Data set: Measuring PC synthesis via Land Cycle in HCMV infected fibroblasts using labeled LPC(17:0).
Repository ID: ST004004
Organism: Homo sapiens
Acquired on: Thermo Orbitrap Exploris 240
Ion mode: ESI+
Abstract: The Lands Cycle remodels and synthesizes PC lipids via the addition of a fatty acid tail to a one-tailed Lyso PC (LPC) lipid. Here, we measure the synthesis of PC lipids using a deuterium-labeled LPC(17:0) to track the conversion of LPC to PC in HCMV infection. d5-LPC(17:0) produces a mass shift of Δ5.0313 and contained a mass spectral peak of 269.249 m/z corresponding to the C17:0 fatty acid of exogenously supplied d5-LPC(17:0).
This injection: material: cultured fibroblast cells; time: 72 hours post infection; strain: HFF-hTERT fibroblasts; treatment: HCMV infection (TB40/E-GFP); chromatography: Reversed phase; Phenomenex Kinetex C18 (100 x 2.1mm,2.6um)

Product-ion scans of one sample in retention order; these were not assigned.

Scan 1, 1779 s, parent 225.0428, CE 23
strong (>30%): 225.0428 67.9935
medium (5-30%): 57.9146

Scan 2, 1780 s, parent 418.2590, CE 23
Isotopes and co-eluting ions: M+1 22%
strong (>30%): 367.7413 350.9167 327.8785 231.7747 230.1887 216.1703 123.0624 57.9742

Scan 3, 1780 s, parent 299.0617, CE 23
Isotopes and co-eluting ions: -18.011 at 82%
strong (>30%): 232.1925 115.0959 106.9169 79.9475 77.0017

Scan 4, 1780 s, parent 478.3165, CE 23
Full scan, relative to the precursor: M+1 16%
strong (>30%): 469.7795 136.8591 118.0692 105.0941 86.9430 75.0386

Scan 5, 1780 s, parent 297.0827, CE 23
strong (>30%): 196.7006 178.9429 155.9221 86.7321 74.3795 69.7132 57.2642 50.1498

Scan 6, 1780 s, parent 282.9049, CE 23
strong (>30%): 269.2568 202.0890 145.1231 112.9121 109.9411 78.0650 69.9383

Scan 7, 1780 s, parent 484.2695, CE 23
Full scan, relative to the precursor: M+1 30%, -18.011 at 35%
strong (>30%): 484.2711 269.7067 241.1815 139.6172 131.6664 129.5196 115.2692 95.6059 74.3911

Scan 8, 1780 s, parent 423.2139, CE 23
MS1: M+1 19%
strong (>30%): 423.2146
medium (5-30%): 339.0660 321.8256 202.0890 164.1255 147.0267 63.9612 60.0567 53.8989

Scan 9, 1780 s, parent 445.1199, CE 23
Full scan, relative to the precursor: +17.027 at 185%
strong (>30%): 359.0301 321.0933 194.8563 70.8809

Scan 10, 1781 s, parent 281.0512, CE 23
strong (>30%): 281.0514 203.0850
medium (5-30%): 170.0799 107.9086 88.9731 61.9930

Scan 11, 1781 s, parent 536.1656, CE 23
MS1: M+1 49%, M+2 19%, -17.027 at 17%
strong (>30%): 299.0616 281.0509
medium (5-30%): 491.5303 415.0359 268.0782 166.1397 84.9280

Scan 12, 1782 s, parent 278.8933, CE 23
strong (>30%): 152.1992 84.1075 80.9479 75.9251

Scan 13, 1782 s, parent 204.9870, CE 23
strong (>30%): 204.9871
medium (5-30%): 202.0425 106.9715 99.0507 88.9782 61.9341 52.0167

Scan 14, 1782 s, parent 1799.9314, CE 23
strong (>30%): 1625.5090 820.0251 490.5977 414.9354 352.1871 198.0387 192.1838 174.8629

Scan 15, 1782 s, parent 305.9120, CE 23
strong (>30%): 253.1372 194.2409 149.1463 115.9501 100.9122

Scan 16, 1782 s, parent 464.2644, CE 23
strong (>30%): 290.7639 235.0640 207.0568 202.0891

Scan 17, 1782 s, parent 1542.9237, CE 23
strong (>30%): 619.3859 511.1992 333.7133 292.2979 282.4677 202.0890 193.5235

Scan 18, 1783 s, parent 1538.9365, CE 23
strong (>30%): 1236.8662 1231.3190 1120.0979 575.5528 234.8684 159.8229

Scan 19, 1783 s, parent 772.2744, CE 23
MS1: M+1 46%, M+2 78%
strong (>30%): 765.3139 738.9919 525.4809 294.9138 194.9345 170.2087 80.9479

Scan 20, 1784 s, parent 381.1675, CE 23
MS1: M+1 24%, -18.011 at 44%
strong (>30%): 381.1674
medium (5-30%): 202.0657 181.1342 70.0460 69.0989

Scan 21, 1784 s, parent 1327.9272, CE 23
strong (>30%): 1319.5707 614.2950 236.8707 202.0657 193.1051

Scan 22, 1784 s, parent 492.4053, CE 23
strong (>30%): 467.3821 349.8510 202.0657 184.9724 163.0907 100.9867 80.0842

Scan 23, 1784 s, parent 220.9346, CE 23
strong (>30%): 202.0890 90.9766
medium (5-30%): 190.9856 127.0489

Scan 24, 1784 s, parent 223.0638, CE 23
strong (>30%): 223.0637
medium (5-30%): 120.0181

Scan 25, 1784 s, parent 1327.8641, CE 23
strong (>30%): 1165.4294 1014.9571 816.5148 752.6122 686.9278 580.5773 459.3383 447.9185 320.2467 298.8852 296.7399

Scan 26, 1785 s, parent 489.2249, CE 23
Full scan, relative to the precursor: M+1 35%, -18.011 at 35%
strong (>30%): 489.2244
medium (5-30%): 380.3726 237.2673 60.9496

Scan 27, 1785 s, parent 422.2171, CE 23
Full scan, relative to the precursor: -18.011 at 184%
strong (>30%): 409.9462 370.0612 350.1637 157.1203 66.9960

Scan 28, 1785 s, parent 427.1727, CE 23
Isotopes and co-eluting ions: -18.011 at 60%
strong (>30%): 427.1710
medium (5-30%): 337.8804 273.7976 160.9390

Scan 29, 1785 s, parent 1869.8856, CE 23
strong (>30%): 978.3461 718.6971 286.8687 192.0290 182.7033

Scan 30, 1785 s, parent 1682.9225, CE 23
strong (>30%): 1540.0935 1283.9406 735.0235 612.7313 541.0836 419.9046 404.2339 387.0647 200.1442 164.5459 154.0836

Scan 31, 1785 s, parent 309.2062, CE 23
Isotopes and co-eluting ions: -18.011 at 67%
strong (>30%): 277.2520 205.0239 202.0890 198.2370 195.2353 93.8858 87.0869

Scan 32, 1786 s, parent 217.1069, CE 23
strong (>30%): 217.1063 95.1022
medium (5-30%): 156.8925 155.0701 111.1491 90.0522 67.9981 58.0283

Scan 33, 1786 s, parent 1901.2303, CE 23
strong (>30%): 1622.8246 1201.4517 1071.8193 553.1298 515.3801 369.1007 357.5439 307.2568

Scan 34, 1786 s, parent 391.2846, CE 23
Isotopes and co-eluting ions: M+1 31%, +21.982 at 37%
strong (>30%): 294.1635 176.7454 175.1899 138.5746 116.1653 92.8078 79.5021 68.7937

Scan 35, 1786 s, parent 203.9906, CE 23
strong (>30%): 203.9907
medium (5-30%): 133.0219 98.9247 88.9783 56.0310

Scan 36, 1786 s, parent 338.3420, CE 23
strong (>30%): 338.3416 164.0055 137.8188 54.0268
medium (5-30%): 116.9358

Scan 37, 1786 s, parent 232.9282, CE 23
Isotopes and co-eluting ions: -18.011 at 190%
strong (>30%): 202.0889 200.1080 178.2070 88.9783 57.9235

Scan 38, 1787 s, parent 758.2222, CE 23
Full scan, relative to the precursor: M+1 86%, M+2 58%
strong (>30%): 503.1075 429.0890 415.0364 355.0692 299.0618
medium (5-30%): 758.2177 369.1213 359.0284 327.0393 281.0512 239.0952 225.0430 221.0847 202.0889 167.0556 149.0452
weak (<5%): 479.4123 468.5546 438.0749 88.9214

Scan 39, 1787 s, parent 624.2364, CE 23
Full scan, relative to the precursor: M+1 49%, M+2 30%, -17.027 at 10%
strong (>30%): 577.9443 524.5399 419.2804 405.0723 369.1222 295.1029 239.0948 203.0712 192.1660 106.0090 80.9692 80.9478

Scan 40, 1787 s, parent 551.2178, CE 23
strong (>30%): 518.3574 478.7978 274.0620 269.0598 238.2049 220.9777 162.8544 136.8975 108.9760 74.9781

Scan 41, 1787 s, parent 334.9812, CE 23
strong (>30%): 205.0237 132.9280 125.1544 101.0054 54.9687
medium (5-30%): 284.1370

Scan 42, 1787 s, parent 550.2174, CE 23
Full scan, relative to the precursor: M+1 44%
strong (>30%): 315.9348 230.3977 184.4704 171.3577 166.6842 143.3128 137.9613 135.2705 117.4141 94.7620 79.6648 76.8017 75.2445 69.7487 67.4855 62.4611 60.5779

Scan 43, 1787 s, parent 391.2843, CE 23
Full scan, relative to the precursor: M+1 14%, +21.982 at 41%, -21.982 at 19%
strong (>30%): 246.7565 192.1930 179.2058 164.8930 148.1727

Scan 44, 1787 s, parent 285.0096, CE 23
strong (>30%): 109.9763 89.1271 59.0771

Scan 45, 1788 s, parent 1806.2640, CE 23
strong (>30%): 1533.0864 991.5536 471.3056 388.7817 343.9079 270.5979 261.0804 202.2249 202.0656 195.9070

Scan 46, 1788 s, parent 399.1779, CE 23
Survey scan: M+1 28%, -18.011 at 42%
strong (>30%): 399.1779
weak (<5%): 368.4444 323.7536 61.0486

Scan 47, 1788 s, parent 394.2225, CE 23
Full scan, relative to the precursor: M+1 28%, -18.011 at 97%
strong (>30%): 209.0871 165.5313 85.9144 85.6740 83.6927 77.3996 75.2913 72.3796 64.2057 57.4735 57.4642 55.7643 55.5981

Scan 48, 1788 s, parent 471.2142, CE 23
strong (>30%): 471.2135
medium (5-30%): 418.3505 411.3325 364.8468 281.1055

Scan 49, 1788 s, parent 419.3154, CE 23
strong (>30%): 242.7252 171.9780 88.9779 80.9800

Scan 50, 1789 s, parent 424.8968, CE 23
strong (>30%): 389.3394 184.9876 109.9003 98.1300 89.9437 75.0714 66.0682 64.9345

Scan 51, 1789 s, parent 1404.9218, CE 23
strong (>30%): 1227.6976 1065.1893 1004.8361 1004.6472 801.0524 522.0860 190.8129 186.0085
